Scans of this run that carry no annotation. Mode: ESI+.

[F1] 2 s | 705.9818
84.959 5
455.982 4
582.019 10
602.023 45
604.023 5
622.031 11
644.010 86
645.019 17
646.019 6
685.969 21
705.981 100

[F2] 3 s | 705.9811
84.959 8
582.017 6
602.021 47
603.023 8
622.029 8
644.011 100
645.016 19
685.977 15
705.980 73

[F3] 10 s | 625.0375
477.989 4
540.006 11
622.029 100
623.032 20

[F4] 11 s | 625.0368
477.989 4
540.007 11
622.029 100
623.032 20

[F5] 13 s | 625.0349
477.990 4
540.006 11
622.029 100
623.032 19

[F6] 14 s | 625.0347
477.990 4
540.006 11
622.029 100
623.032 20

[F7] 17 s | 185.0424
61.012 5
71.930 14
72.938 21
89.941 10
90.947 9
97.969 100
98.972 7
100.933 25
113.962 37
116.972 9
118.944 30
131.973 15
136.953 6
138.968 6
141.958 19
148.977 10
167.963 6

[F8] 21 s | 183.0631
56.946 5
89.938 6
90.949 6
95.972 9
97.969 100
98.970 10
100.934 26
112.955 8
113.963 57
115.960 5
116.972 11
118.943 18
128.938 12
130.969 9
131.974 6
141.957 18

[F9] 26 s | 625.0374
477.990 4
540.007 12
622.029 100
623.032 20

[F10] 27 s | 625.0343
477.989 4
540.006 11
622.029 100
623.032 20

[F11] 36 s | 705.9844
582.012 6
602.025 36
603.025 7
622.030 12
644.010 100
645.014 16
646.015 5
685.967 11
705.981 78

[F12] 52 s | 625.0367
540.007 11
622.029 100
623.032 20

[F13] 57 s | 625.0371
477.990 5
540.006 13
622.028 100
623.031 19

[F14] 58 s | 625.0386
477.990 5
540.006 12
622.029 100
623.032 19

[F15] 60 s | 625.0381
477.989 5
540.006 12
622.028 100
623.031 20

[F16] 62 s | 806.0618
183.064 20
183.099 7
185.042 34
186.045 7
187.055 9
602.041 6
622.025 15
644.011 100
645.016 27

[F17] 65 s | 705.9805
84.959 4
178.981 4
582.016 8
602.023 52
603.021 5
622.030 8
644.009 100
645.025 19
678.004 4
685.981 10
705.980 85

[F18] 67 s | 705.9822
582.018 9
601.952 5
602.027 35
603.020 11
622.021 6
622.050 7
644.012 100
645.013 17
670.015 4
677.989 6
685.968 8
705.981 88

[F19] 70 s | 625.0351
477.989 4
540.006 11
622.029 100
623.031 20

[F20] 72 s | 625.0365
477.990 4
540.007 11
622.029 100
623.032 20

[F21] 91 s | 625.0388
477.990 4
540.006 11
622.029 100
623.032 20

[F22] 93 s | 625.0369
477.990 4
540.006 11
558.017 4
622.029 100
623.032 20

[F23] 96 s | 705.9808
582.017 9
602.024 31
603.020 6
622.021 5
644.010 100
645.017 10
677.980 4
685.980 12
705.983 65

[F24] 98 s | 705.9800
582.017 10
602.022 51
603.023 6
622.038 10
644.010 100
645.009 18
685.975 15
705.981 89

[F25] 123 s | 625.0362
477.989 4
540.006 12
622.029 100
623.032 20

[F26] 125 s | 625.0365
477.990 4
540.006 11
622.029 100
623.032 20

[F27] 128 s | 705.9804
582.017 5
602.024 29
603.029 16
622.022 6
644.010 100
645.023 9
677.974 6
685.978 11
705.980 79

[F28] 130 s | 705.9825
84.960 6
582.008 8
602.024 40
603.024 7
622.030 6
644.010 100
645.014 15
685.979 6
705.981 74

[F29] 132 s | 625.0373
477.990 5
540.006 12
622.029 100
623.032 19

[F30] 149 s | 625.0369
477.990 4
540.006 11
622.029 100
623.031 20

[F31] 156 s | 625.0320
477.989 4
540.006 12
622.029 100
623.032 20

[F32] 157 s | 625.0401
477.990 4
540.006 12
622.029 100
623.032 20

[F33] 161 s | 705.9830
84.960 8
602.021 24
622.027 8
644.009 100
645.008 14
646.023 5
685.972 5
705.983 67

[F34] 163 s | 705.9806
582.022 8
602.023 48
603.033 6
622.031 8
644.010 100
645.013 17
685.981 11
705.980 63

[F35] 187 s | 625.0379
477.990 4
540.006 11
622.029 100
623.032 20

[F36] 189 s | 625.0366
477.990 4
540.006 12
622.029 100
623.032 20

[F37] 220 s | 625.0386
477.990 4
540.006 12
622.029 100
623.032 20

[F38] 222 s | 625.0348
477.989 4
540.006 12
622.029 100
623.031 20

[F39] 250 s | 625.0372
477.990 4
540.006 11
622.029 100
623.033 19

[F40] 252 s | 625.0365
477.990 4
540.007 12
622.029 100
623.032 19

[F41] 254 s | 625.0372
477.990 4
540.006 12
558.017 4
622.029 100
623.032 20

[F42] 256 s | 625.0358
477.991 4
540.006 12
622.029 100
623.031 19

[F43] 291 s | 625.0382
477.991 5
540.006 12
622.029 100
623.032 19

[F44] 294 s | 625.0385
477.989 4
540.006 12
622.029 100
623.032 19

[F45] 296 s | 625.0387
477.990 4
540.006 11
622.029 100
623.032 19

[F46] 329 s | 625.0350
477.989 4
540.006 12
622.029 100
623.031 20

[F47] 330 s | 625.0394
477.989 4
540.006 11
622.029 100
623.031 19

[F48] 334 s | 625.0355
477.990 5
540.006 12
622.029 100
623.031 20

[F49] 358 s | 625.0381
477.989 4
540.007 12
622.029 100
623.032 20

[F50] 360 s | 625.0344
477.989 4
540.006 12
622.029 100
623.033 20

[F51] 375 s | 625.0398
477.990 4
540.006 11
622.029 100
623.032 19

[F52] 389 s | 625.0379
477.989 5
540.006 12
622.029 100
623.032 20

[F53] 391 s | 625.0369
477.990 4
540.007 11
622.029 100
623.032 20

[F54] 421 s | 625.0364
477.990 5
540.007 12
622.029 100
623.032 19

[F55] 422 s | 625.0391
477.990 4
540.006 12
622.029 100
623.032 19

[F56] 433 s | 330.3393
88.074 4
102.092 5
104.070 5
106.088 13
312.324 20
313.332 5
330.338 100

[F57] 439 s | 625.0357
477.990 4
540.006 12
622.029 100
623.032 19

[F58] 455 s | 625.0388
477.989 4
540.007 12
622.029 100
623.032 19

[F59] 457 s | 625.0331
477.990 5
540.007 11
622.029 100
623.033 20

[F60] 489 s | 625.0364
477.991 5
540.006 12
622.029 100
623.032 20

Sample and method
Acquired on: maXis
Run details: a blank or control run
Study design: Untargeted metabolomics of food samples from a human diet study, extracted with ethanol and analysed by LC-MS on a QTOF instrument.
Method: C18 RP-UPLC, Bruker maXis Impact QTOF
Extract: ethanol
Material: food
Study: ONR - Human Diet - QTOF
MassIVE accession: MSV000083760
